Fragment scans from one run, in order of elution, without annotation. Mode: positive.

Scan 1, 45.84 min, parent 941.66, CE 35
{376.856, 23}
{437.344, 15}
{687.145, 32}
{834.987, 12}
{839.725, 61}
{892.141, 27}
{899.454, 67}
{910.900, 30}
{914.748, 25}
{923.010, 100}
{923.667, 17}
{924.500, 14}
{925.425, 20}
{929.666, 26}

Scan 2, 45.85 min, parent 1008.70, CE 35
{327.077, 26}
{616.995, 70}
{626.763, 58}
{667.955, 44}
{797.300, 23}
{817.365, 27}
{820.563, 24}
{878.988, 100}
{894.652, 50}
{911.610, 25}
{944.630, 43}
{965.699, 41}
{973.357, 46}
{990.397, 79}

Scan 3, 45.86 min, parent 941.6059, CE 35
{354.140, 36}
{492.438, 42}
{706.791, 28}
{726.767, 27}
{760.400, 46}
{786.356, 53}
{789.999, 66}
{817.893, 43}
{824.059, 72}
{829.715, 46}
{849.932, 26}
{871.143, 27}
{872.605, 91}
{888.791, 100}

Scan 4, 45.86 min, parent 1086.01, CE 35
{561.075, 36}
{692.270, 50}
{708.643, 50}
{799.458, 38}
{815.058, 100}
{888.287, 44}
{925.027, 65}
{964.599, 41}
{987.194, 36}
{1002.247, 45}
{1030.114, 46}
{1068.414, 98}
{1071.400, 89}
{1073.933, 53}

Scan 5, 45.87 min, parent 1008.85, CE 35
{609.500, 31}
{648.556, 32}
{668.640, 26}
{750.539, 30}
{772.721, 31}
{824.783, 55}
{846.208, 34}
{897.917, 37}
{915.628, 40}
{959.099, 36}
{974.444, 100}
{981.600, 56}
{990.391, 71}
{992.472, 69}

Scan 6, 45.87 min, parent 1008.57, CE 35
{553.493, 49}
{661.772, 21}
{744.854, 39}
{791.481, 37}
{806.459, 17}
{845.896, 32}
{888.254, 38}
{932.379, 24}
{957.898, 87}
{985.076, 21}
{987.227, 57}
{990.479, 64}
{991.993, 100}
{994.610, 68}

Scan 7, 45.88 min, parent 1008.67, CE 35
{415.129, 34}
{461.084, 15}
{534.096, 35}
{567.816, 26}
{771.307, 28}
{791.303, 100}
{888.592, 64}
{889.483, 19}
{893.619, 16}
{906.186, 45}
{973.490, 39}
{980.762, 40}
{995.755, 49}
{1000.090, 30}

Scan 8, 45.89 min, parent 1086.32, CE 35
{854.864, 53}
{860.285, 100}
{902.748, 61}
{910.660, 71}
{964.100, 64}
{1002.569, 45}
{1016.350, 64}
{1021.640, 76}
{1041.660, 52}
{1048.320, 54}
{1049.367, 76}
{1061.111, 55}
{1067.681, 87}
{1072.595, 65}

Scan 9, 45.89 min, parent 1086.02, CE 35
{613.181, 33}
{752.508, 38}
{784.272, 82}
{809.097, 33}
{968.644, 34}
{986.609, 88}
{992.020, 25}
{992.985, 57}
{1029.249, 39}
{1031.137, 45}
{1064.200, 49}
{1067.699, 100}
{1068.783, 63}
{1069.872, 67}

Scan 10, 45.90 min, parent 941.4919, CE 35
{428.385, 32}
{729.898, 33}
{828.428, 40}
{870.151, 31}
{880.836, 70}
{884.699, 31}
{888.948, 53}
{902.899, 30}
{905.575, 31}
{906.770, 25}
{911.649, 62}
{912.733, 100}
{920.400, 55}
{926.395, 73}

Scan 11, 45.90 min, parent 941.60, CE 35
{436.385, 28}
{559.859, 38}
{622.482, 30}
{692.436, 27}
{745.302, 100}
{758.516, 34}
{761.966, 87}
{816.361, 27}
{818.482, 38}
{869.258, 30}
{898.269, 61}
{910.150, 75}
{910.944, 68}
{914.059, 92}

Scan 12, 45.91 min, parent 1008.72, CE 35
{416.091, 34}
{420.312, 27}
{541.069, 44}
{784.828, 42}
{800.528, 49}
{826.446, 29}
{841.576, 31}
{898.434, 44}
{906.000, 47}
{965.036, 64}
{972.299, 24}
{980.287, 64}
{990.535, 100}
{991.704, 27}

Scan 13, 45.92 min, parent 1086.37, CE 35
{527.646, 27}
{701.565, 35}
{745.606, 33}
{902.488, 40}
{927.560, 61}
{976.122, 29}
{992.991, 72}
{1036.812, 58}
{1052.618, 42}
{1054.234, 31}
{1057.892, 44}
{1059.894, 75}
{1067.652, 32}
{1068.958, 100}

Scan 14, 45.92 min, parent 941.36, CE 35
{356.327, 21}
{390.761, 34}
{688.644, 31}
{717.509, 30}
{756.638, 21}
{758.805, 92}
{810.895, 56}
{813.592, 36}
{822.115, 26}
{853.299, 24}
{916.970, 100}
{923.260, 24}
{923.870, 28}
{932.257, 25}

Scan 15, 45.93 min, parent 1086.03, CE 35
{569.891, 45}
{875.812, 52}
{877.821, 92}
{894.968, 51}
{987.330, 67}
{996.805, 39}
{1003.116, 56}
{1004.782, 47}
{1039.679, 48}
{1048.931, 47}
{1071.278, 100}
{1073.783, 34}
{1074.788, 80}
{1077.823, 38}

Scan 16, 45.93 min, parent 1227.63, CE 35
{636.157, 20}
{742.782, 9}
{972.397, 30}
{973.231, 24}
{1083.947, 16}
{1087.210, 10}
{1153.242, 16}
{1158.896, 23}
{1162.519, 18}
{1171.110, 15}
{1188.776, 100}
{1211.006, 9}
{1212.204, 14}
{1212.943, 14}

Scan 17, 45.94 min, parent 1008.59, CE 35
{673.708, 42}
{719.118, 33}
{783.189, 30}
{792.354, 22}
{888.475, 46}
{890.277, 23}
{893.933, 57}
{917.509, 22}
{953.371, 41}
{961.069, 57}
{980.580, 44}
{987.490, 21}
{990.535, 100}
{994.678, 80}

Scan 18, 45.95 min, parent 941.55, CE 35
{479.105, 7}
{543.380, 8}
{719.528, 18}
{770.829, 9}
{773.655, 7}
{826.915, 8}
{858.488, 21}
{881.223, 66}
{910.831, 15}
{912.986, 100}
{913.607, 10}
{915.859, 10}
{924.608, 39}
{926.350, 34}

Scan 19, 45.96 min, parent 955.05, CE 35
{290.352, 55}
{528.358, 51}
{790.305, 37}
{797.794, 37}
{804.997, 52}
{853.980, 50}
{867.585, 45}
{894.467, 38}
{919.259, 100}
{921.305, 36}
{929.740, 55}
{936.947, 89}
{937.577, 42}
{938.687, 80}

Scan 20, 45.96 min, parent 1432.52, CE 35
{643.263, 29}
{865.344, 50}
{867.628, 11}
{909.766, 20}
{942.941, 13}
{1223.621, 51}
{1303.638, 19}
{1366.353, 87}
{1392.137, 34}
{1396.464, 100}
{1404.184, 8}

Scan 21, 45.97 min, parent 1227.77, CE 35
{635.921, 46}
{636.639, 61}
{972.208, 61}
{1021.486, 45}
{1079.132, 46}
{1088.534, 37}
{1138.000, 42}
{1158.897, 51}
{1164.850, 42}
{1188.808, 61}
{1189.772, 43}
{1202.315, 77}
{1204.711, 100}
{1213.488, 51}

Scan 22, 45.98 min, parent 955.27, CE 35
{707.963, 44}
{719.182, 75}
{754.265, 46}
{786.270, 57}
{787.187, 40}
{805.706, 75}
{865.880, 40}
{900.793, 78}
{907.456, 61}
{912.527, 100}
{917.022, 59}
{928.844, 46}
{937.454, 38}
{941.884, 87}

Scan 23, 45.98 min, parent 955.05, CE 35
{657.607, 22}
{695.389, 15}
{805.785, 14}
{872.274, 49}
{884.679, 16}
{893.829, 20}
{908.585, 23}
{920.119, 19}
{926.347, 26}
{927.439, 19}
{935.930, 40}
{937.575, 14}
{938.604, 100}
{940.606, 15}

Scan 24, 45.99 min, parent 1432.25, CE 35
{855.945, 74}
{863.669, 36}
{1038.694, 40}
{1139.901, 11}
{1275.236, 37}
{1395.653, 100}
{1400.497, 25}
{1403.098, 68}
{1408.916, 100}

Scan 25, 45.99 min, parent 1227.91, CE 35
{636.283, 100}
{950.223, 34}
{971.133, 34}
{972.723, 37}
{1021.315, 47}
{1077.926, 42}
{1094.865, 46}
{1157.671, 52}
{1169.901, 39}
{1179.508, 36}
{1186.396, 62}
{1188.677, 69}
{1189.456, 43}
{1210.315, 46}

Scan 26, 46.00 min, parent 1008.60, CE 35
{422.347, 27}
{435.245, 42}
{442.486, 29}
{780.519, 30}
{818.667, 43}
{865.988, 23}
{881.647, 30}
{884.043, 80}
{889.516, 100}
{891.753, 21}
{898.511, 50}
{964.649, 22}
{983.710, 71}
{993.745, 32}

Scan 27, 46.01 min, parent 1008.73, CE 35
{530.458, 28}
{611.122, 28}
{620.195, 27}
{625.688, 33}
{806.583, 69}
{862.464, 22}
{877.468, 36}
{917.504, 33}
{926.757, 100}
{932.102, 98}
{971.244, 36}
{975.048, 86}
{990.713, 43}
{992.971, 80}

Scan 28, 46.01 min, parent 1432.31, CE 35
{619.642, 5}
{1181.402, 5}
{1237.733, 10}
{1259.261, 10}
{1274.881, 10}
{1316.257, 40}
{1346.825, 14}
{1399.832, 6}
{1407.010, 27}
{1408.564, 100}

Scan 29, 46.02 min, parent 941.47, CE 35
{494.318, 25}
{614.755, 24}
{753.148, 43}
{836.145, 52}
{886.248, 51}
{894.445, 69}
{902.997, 20}
{913.179, 41}
{915.260, 26}
{922.510, 37}
{923.781, 88}
{924.484, 76}
{925.165, 86}
{929.538, 100}

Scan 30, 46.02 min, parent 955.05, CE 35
{528.393, 20}
{694.502, 62}
{774.755, 39}
{783.141, 38}
{884.684, 21}
{925.991, 29}
{936.841, 20}
{937.835, 100}
{938.761, 49}
{943.243, 22}
{946.724, 20}

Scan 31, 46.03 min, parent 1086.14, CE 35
{854.675, 67}
{902.611, 40}
{909.193, 54}
{910.328, 37}
{975.780, 48}
{987.786, 33}
{990.616, 41}
{1022.779, 36}
{1048.749, 35}
{1052.684, 39}
{1057.534, 53}
{1059.717, 46}
{1065.980, 100}
{1067.634, 46}

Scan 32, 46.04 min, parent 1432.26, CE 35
{848.941, 19}
{945.927, 5}
{1086.671, 26}
{1210.621, 8}
{1213.494, 32}
{1214.647, 23}
{1234.122, 10}
{1371.468, 64}
{1382.715, 16}
{1387.057, 19}
{1407.287, 100}
{1413.901, 29}
{1415.844, 32}
{1420.203, 61}

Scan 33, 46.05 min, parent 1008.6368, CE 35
{506.356, 41}
{573.923, 16}
{781.125, 22}
{801.015, 48}
{836.938, 41}
{872.536, 14}
{909.436, 87}
{943.099, 100}
{951.251, 19}
{952.671, 23}
{959.768, 22}
{982.687, 13}
{990.492, 30}
{991.364, 40}

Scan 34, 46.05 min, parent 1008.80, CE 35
{527.599, 19}
{546.859, 25}
{619.016, 55}
{765.406, 24}
{808.674, 53}
{843.951, 26}
{877.405, 46}
{881.442, 31}
{891.875, 42}
{897.126, 100}
{928.852, 46}
{969.383, 41}
{990.426, 53}
{991.685, 35}

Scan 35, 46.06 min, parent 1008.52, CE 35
{417.452, 42}
{425.370, 100}
{678.512, 38}
{733.427, 53}
{764.040, 39}
{775.235, 46}
{893.474, 22}
{978.721, 92}

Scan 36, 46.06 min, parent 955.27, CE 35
{432.736, 36}
{711.768, 42}
{719.271, 65}
{835.264, 90}
{854.691, 32}
{868.066, 32}
{906.180, 48}
{912.746, 100}
{914.797, 54}
{917.248, 78}
{919.623, 47}
{930.635, 35}
{933.989, 37}
{940.432, 41}

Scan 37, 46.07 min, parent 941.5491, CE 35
{735.495, 16}
{754.829, 24}
{757.571, 17}
{841.107, 24}
{851.735, 33}
{853.169, 15}
{858.271, 32}
{868.210, 48}
{886.994, 32}
{896.243, 19}
{899.743, 23}
{908.454, 100}
{912.997, 34}
{923.274, 54}

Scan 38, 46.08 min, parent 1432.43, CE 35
{429.310, 59}
{624.544, 18}
{745.790, 17}
{781.248, 4}
{832.520, 11}
{856.641, 100}
{1078.812, 25}
{1105.990, 6}
{1296.766, 11}
{1298.609, 15}
{1351.487, 56}
{1393.437, 31}
{1414.653, 14}
{1415.916, 86}

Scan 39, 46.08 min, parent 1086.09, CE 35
{607.065, 26}
{803.447, 17}
{843.658, 31}
{932.183, 29}
{934.725, 9}
{966.155, 37}
{976.207, 16}
{1002.599, 10}
{1008.666, 25}
{1059.741, 100}
{1063.528, 34}
{1067.298, 89}

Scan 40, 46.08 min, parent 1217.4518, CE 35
{850.801, 21}
{1020.675, 19}
{1057.280, 23}
{1063.100, 37}
{1063.712, 15}
{1078.180, 100}
{1078.973, 68}
{1127.790, 22}
{1164.408, 19}
{1167.513, 11}
{1173.238, 39}
{1177.403, 39}
{1179.070, 97}
{1179.767, 62}

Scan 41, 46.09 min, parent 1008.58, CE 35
{573.406, 54}
{620.232, 50}
{628.194, 34}
{675.075, 59}
{693.319, 52}
{726.276, 66}
{739.483, 53}
{776.484, 34}
{798.555, 45}
{824.565, 92}
{877.364, 35}
{885.320, 50}
{988.594, 44}
{991.703, 100}

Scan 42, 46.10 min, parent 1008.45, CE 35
{293.022, 34}
{416.325, 45}
{560.526, 68}
{644.271, 35}
{688.802, 94}
{725.349, 66}
{806.459, 33}
{814.456, 34}
{846.468, 65}
{897.047, 35}
{955.529, 33}
{983.286, 38}
{989.902, 92}
{991.783, 100}

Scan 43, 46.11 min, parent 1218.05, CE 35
{537.234, 50}
{1020.944, 67}
{1062.962, 43}
{1078.124, 68}
{1179.061, 94}
{1185.169, 100}

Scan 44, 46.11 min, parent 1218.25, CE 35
{719.168, 8}
{850.670, 10}
{966.758, 7}
{1020.849, 13}
{1063.145, 32}
{1078.388, 100}
{1103.036, 5}
{1127.807, 19}
{1145.543, 5}
{1164.048, 7}
{1173.419, 19}
{1177.279, 6}
{1178.691, 13}
{1179.443, 77}

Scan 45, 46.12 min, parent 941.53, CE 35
{320.371, 64}
{552.655, 41}
{638.680, 39}
{730.711, 50}
{752.455, 42}
{797.962, 65}
{814.144, 97}
{819.240, 37}
{821.918, 37}
{825.823, 45}
{860.804, 100}
{908.889, 67}
{917.225, 33}
{923.501, 43}

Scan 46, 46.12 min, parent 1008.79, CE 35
{421.053, 25}
{565.865, 22}
{648.882, 25}
{649.569, 28}
{651.915, 28}
{669.207, 30}
{768.531, 22}
{792.607, 76}
{827.318, 40}
{883.483, 24}
{929.169, 39}
{944.565, 27}
{950.871, 51}
{990.933, 100}

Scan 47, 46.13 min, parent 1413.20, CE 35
{825.706, 11}
{834.397, 6}
{853.609, 20}
{1007.681, 12}
{1024.079, 9}
{1136.719, 9}
{1199.583, 6}
{1203.604, 16}
{1268.772, 41}
{1295.922, 21}
{1315.827, 8}
{1361.884, 24}
{1376.319, 100}
{1395.832, 24}

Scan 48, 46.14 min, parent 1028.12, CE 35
{742.526, 24}
{793.954, 26}
{816.360, 26}
{817.616, 26}
{892.139, 25}
{899.355, 42}
{939.400, 23}
{946.619, 100}
{968.102, 26}
{969.475, 26}
{999.884, 22}
{1009.580, 61}
{1010.547, 67}
{1011.371, 21}

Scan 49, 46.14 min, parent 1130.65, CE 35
{871.109, 37}
{1067.774, 68}
{1086.102, 100}
{1112.509, 47}

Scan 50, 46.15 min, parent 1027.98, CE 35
{341.404, 41}
{444.138, 38}
{492.856, 26}
{653.315, 50}
{713.070, 32}
{738.523, 34}
{751.724, 47}
{782.931, 100}
{817.468, 65}
{836.986, 45}
{964.026, 34}
{984.620, 41}
{1005.996, 98}
{1013.600, 83}

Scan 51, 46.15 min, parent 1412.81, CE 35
{618.159, 31}
{875.772, 18}
{918.514, 27}
{920.975, 31}
{1177.174, 20}
{1201.741, 32}
{1202.704, 14}
{1230.509, 34}
{1263.378, 19}
{1264.647, 82}
{1364.476, 26}
{1367.343, 20}
{1383.692, 100}
{1395.036, 44}

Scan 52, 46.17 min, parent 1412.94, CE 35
{733.531, 32}
{760.280, 31}
{1247.685, 32}
{1284.703, 24}
{1297.999, 24}
{1323.520, 100}
{1338.407, 24}
{1381.701, 18}

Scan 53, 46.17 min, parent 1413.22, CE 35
{552.373, 38}
{671.229, 19}
{724.268, 44}
{859.445, 18}
{1043.383, 24}
{1106.390, 22}
{1125.588, 17}
{1247.328, 33}
{1261.717, 16}
{1318.125, 100}
{1341.790, 24}
{1376.642, 39}
{1381.257, 22}
{1394.850, 41}

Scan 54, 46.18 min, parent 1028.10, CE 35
{470.087, 17}
{484.670, 26}
{590.590, 35}
{652.514, 31}
{779.659, 54}
{894.564, 24}
{921.456, 15}
{928.741, 54}
{930.867, 37}
{970.543, 18}
{995.428, 100}
{999.322, 24}
{1001.286, 56}
{1010.837, 55}

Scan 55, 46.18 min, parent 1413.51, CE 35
{534.990, 53}
{777.819, 100}
{880.877, 71}
{1202.521, 21}
{1251.856, 23}
{1303.848, 93}
{1307.755, 64}
{1377.596, 17}

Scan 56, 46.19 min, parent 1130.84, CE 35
{439.734, 19}
{763.591, 21}
{779.423, 26}
{826.561, 17}
{915.415, 31}
{929.471, 23}
{968.639, 88}
{982.108, 38}
{1054.296, 25}
{1061.557, 30}
{1074.142, 67}
{1106.486, 62}
{1108.148, 100}
{1113.690, 37}

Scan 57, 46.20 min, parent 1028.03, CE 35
{682.557, 41}
{758.400, 20}
{778.978, 53}
{787.738, 36}
{871.665, 15}
{882.758, 20}
{916.841, 100}
{921.601, 23}
{949.361, 15}
{984.724, 12}
{996.745, 12}
{1001.456, 14}
{1003.330, 68}
{1009.920, 16}

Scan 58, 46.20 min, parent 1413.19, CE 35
{550.793, 43}
{643.430, 18}
{843.344, 12}
{1057.500, 13}
{1084.895, 37}
{1111.212, 25}
{1181.040, 25}
{1211.221, 23}
{1228.351, 13}
{1271.791, 26}
{1332.029, 67}
{1395.643, 100}
{1397.049, 48}
{1397.733, 33}

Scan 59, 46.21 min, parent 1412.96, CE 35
{427.909, 18}
{1291.139, 25}
{1394.415, 100}

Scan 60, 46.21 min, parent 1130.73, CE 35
{728.663, 18}
{817.572, 23}
{865.568, 23}
{871.565, 12}
{997.582, 11}
{1031.874, 14}
{1065.296, 100}
{1073.476, 37}
{1074.420, 10}
{1097.589, 24}
{1106.965, 26}
{1108.342, 17}
{1112.470, 12}
{1113.807, 29}

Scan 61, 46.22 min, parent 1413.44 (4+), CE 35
{1831.373, 14}
{1891.371, 34}
{1920.426, 7}
{1921.435, 9}
{1931.071, 35}
{1943.437, 100}
{1953.810, 15}
{1958.241, 12}
{1962.600, 10}
{1974.986, 12}
{1982.932, 14}
{1984.560, 34}
{1988.710, 16}
{1995.469, 15}

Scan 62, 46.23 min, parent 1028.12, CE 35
{494.251, 17}
{572.457, 18}
{690.631, 100}
{810.551, 25}
{871.758, 16}
{873.823, 34}
{880.595, 50}
{936.670, 33}
{944.911, 35}
{971.812, 49}
{981.872, 60}
{982.717, 31}
{1010.235, 20}
{1011.640, 28}

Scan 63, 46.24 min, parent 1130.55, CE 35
{424.128, 24}
{480.198, 21}
{488.552, 27}
{528.222, 22}
{605.130, 16}
{733.227, 9}
{751.369, 56}
{860.454, 8}
{967.441, 13}
{1001.656, 19}
{1048.336, 67}
{1085.339, 13}
{1112.716, 100}
{1113.389, 51}

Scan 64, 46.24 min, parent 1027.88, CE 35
{351.413, 53}
{421.455, 11}
{467.310, 10}
{684.659, 10}
{719.501, 11}
{724.622, 11}
{829.395, 60}
{888.460, 33}
{896.794, 10}
{918.007, 100}
{977.055, 27}
{993.410, 6}
{997.341, 48}
{1010.455, 37}

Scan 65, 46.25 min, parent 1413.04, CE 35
{536.552, 17}
{660.662, 16}
{926.049, 21}
{1011.546, 30}
{1022.547, 60}
{1210.424, 38}
{1224.012, 87}
{1237.600, 84}
{1250.491, 69}
{1291.021, 28}
{1351.253, 100}
{1376.297, 27}
{1385.033, 17}
{1395.269, 15}

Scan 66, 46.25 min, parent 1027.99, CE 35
{490.559, 24}
{538.618, 59}
{555.527, 55}
{665.285, 29}
{780.563, 23}
{798.272, 60}
{851.331, 40}
{857.495, 64}
{910.529, 100}
{923.368, 88}
{1010.829, 22}

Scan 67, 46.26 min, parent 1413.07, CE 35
{486.165, 100}

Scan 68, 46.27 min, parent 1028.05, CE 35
{752.411, 30}
{788.516, 37}
{890.805, 37}
{913.693, 29}
{929.592, 61}
{951.316, 46}
{986.357, 100}
{988.891, 36}
{992.317, 27}
{1003.987, 80}
{1007.113, 39}
{1009.666, 48}
{1010.715, 98}
{1016.433, 45}

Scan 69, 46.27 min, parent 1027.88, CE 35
{408.443, 32}
{609.537, 42}
{615.488, 60}
{636.356, 46}
{863.749, 30}
{889.698, 84}
{893.363, 37}
{913.360, 63}
{990.284, 100}
{992.629, 85}
{999.725, 32}
{1009.263, 69}
{1009.868, 80}
{1010.771, 92}

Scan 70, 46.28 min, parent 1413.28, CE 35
{745.576, 91}
{1102.798, 48}
{1195.689, 20}
{1314.847, 100}

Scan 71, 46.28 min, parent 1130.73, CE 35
{535.223, 6}
{552.251, 8}
{581.516, 17}
{717.478, 13}
{759.232, 4}
{797.550, 24}
{816.064, 18}
{946.447, 34}
{1004.815, 12}
{1011.982, 14}
{1055.209, 6}
{1087.658, 5}
{1103.276, 100}
{1114.236, 65}

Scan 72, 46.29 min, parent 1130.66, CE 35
{1081.323, 90}
{1094.894, 43}
{1112.807, 100}
{1114.237, 76}

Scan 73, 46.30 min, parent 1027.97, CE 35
{575.702, 67}
{914.181, 35}
{914.911, 100}
{931.243, 75}
{1000.570, 43}
{1005.738, 34}
{1009.155, 79}

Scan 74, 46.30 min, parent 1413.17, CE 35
{828.543, 38}
{918.665, 63}
{977.738, 56}
{1023.413, 100}
{1074.392, 60}
{1394.903, 12}

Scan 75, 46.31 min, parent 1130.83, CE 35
{664.476, 100}
{678.652, 20}
{854.987, 18}
{880.254, 14}
{902.538, 55}
{1043.679, 61}
{1053.968, 36}
{1116.278, 54}

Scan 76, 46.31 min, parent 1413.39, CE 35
{406.967, 29}
{462.053, 83}
{710.804, 77}
{910.435, 38}
{1283.793, 46}
{1285.706, 14}
{1352.669, 100}
{1394.766, 51}
{1395.846, 46}
{1396.927, 75}
{1397.747, 47}

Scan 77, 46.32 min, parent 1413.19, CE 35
{490.199, 11}
{1071.175, 31}
{1118.637, 29}
{1125.682, 22}
{1158.737, 15}
{1255.818, 58}
{1258.932, 16}
{1323.810, 19}
{1326.056, 25}
{1334.050, 24}
{1346.417, 14}
{1376.285, 100}
{1393.933, 65}
{1395.392, 74}

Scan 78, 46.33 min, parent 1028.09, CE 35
{495.605, 22}
{588.610, 16}
{654.125, 14}
{791.288, 23}
{834.853, 38}
{871.793, 32}
{897.677, 13}
{932.942, 23}
{947.290, 55}
{961.522, 19}
{992.415, 20}
{994.122, 100}
{996.394, 16}
{1010.694, 48}

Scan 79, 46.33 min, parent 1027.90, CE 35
{506.613, 31}
{514.014, 18}
{607.528, 20}
{614.717, 18}
{711.938, 29}
{777.667, 39}
{788.265, 26}
{808.371, 39}
{817.655, 68}
{895.861, 59}
{942.301, 30}
{981.685, 24}
{991.939, 22}
{1009.481, 100}

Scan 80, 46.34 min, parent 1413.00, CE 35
{520.349, 75}
{827.109, 82}
{861.645, 24}
{881.450, 37}
{892.613, 18}
{1088.618, 52}
{1111.514, 43}
{1177.301, 65}
{1246.281, 29}
{1307.122, 56}
{1323.743, 43}
{1336.780, 37}
{1341.688, 67}
{1345.968, 100}

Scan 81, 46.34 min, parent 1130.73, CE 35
{598.288, 56}
{678.136, 69}
{687.210, 27}
{885.169, 74}
{999.932, 16}
{1016.375, 33}
{1033.209, 15}
{1036.678, 92}
{1092.981, 17}
{1112.995, 100}

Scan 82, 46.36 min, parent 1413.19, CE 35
{747.254, 100}
{1208.795, 46}

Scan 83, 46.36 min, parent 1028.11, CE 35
{402.328, 24}
{746.937, 33}
{785.641, 85}
{863.676, 24}
{891.244, 52}
{912.151, 77}
{947.816, 60}
{971.114, 93}
{976.440, 91}
{977.070, 81}
{982.689, 37}
{1009.413, 49}
{1010.662, 50}
{1014.710, 100}

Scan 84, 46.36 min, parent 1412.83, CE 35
{533.229, 35}
{543.641, 75}
{753.684, 34}
{853.415, 40}
{967.674, 33}
{1022.564, 68}
{1088.101, 86}
{1127.871, 32}
{1323.573, 71}
{1337.673, 66}
{1360.844, 68}
{1362.696, 45}
{1367.699, 100}
{1387.020, 50}

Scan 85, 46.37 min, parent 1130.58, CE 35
{794.663, 21}
{808.752, 26}
{878.741, 23}
{911.049, 56}
{948.360, 28}
{1078.141, 73}
{1082.751, 50}
{1096.736, 39}
{1102.718, 10}
{1106.034, 59}
{1112.564, 92}
{1113.765, 12}
{1114.827, 30}
{1118.141, 100}

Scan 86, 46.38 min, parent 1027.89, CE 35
{557.330, 61}
{560.667, 55}
{643.638, 29}
{723.094, 17}
{830.733, 57}
{854.842, 41}
{893.828, 77}
{947.704, 39}
{996.920, 100}
{1004.705, 27}

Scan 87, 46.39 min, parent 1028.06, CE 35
{382.663, 10}
{551.412, 13}
{748.291, 13}
{781.664, 23}
{788.353, 13}
{792.500, 11}
{881.652, 8}
{921.778, 19}
{929.124, 19}
{930.819, 14}
{996.649, 15}
{1009.247, 100}
{1010.761, 38}
{1019.618, 23}

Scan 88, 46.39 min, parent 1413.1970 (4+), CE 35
{1791.297, 34}
{1904.935, 81}
{1906.936, 38}
{1940.581, 30}
{1949.804, 39}
{1964.395, 30}
{1965.897, 32}
{1968.364, 44}
{1971.925, 100}
{1972.914, 23}
{1977.117, 72}
{1984.156, 64}
{1992.559, 28}
{1999.242, 24}

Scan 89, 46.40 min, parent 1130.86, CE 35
{552.225, 24}
{553.018, 12}
{638.423, 10}
{658.554, 14}
{764.643, 10}
{838.202, 12}
{885.021, 18}
{1023.395, 24}
{1051.835, 16}
{1058.412, 31}
{1078.701, 50}
{1102.333, 18}
{1114.453, 100}
{1115.378, 96}

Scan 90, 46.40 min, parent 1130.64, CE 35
{860.515, 6}
{929.935, 10}
{936.118, 12}
{959.676, 26}
{995.541, 12}
{1017.305, 11}
{1068.438, 41}
{1080.547, 15}
{1082.633, 8}
{1094.467, 5}
{1097.074, 35}
{1108.220, 100}
{1113.629, 3}
{1114.480, 5}

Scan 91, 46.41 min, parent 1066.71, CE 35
{707.006, 35}
{770.484, 25}
{833.784, 62}
{892.625, 36}
{920.641, 41}
{938.195, 53}
{951.706, 29}
{970.199, 50}
{992.011, 100}
{1033.615, 29}
{1040.500, 40}
{1047.752, 33}
{1048.814, 49}
{1051.538, 43}

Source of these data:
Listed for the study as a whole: food metagenome, blank sample
Acquired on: LTQ-FT (Thermo Fisher Scientific)
Sample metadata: organism: food metagenome; food: Liquid milk
Data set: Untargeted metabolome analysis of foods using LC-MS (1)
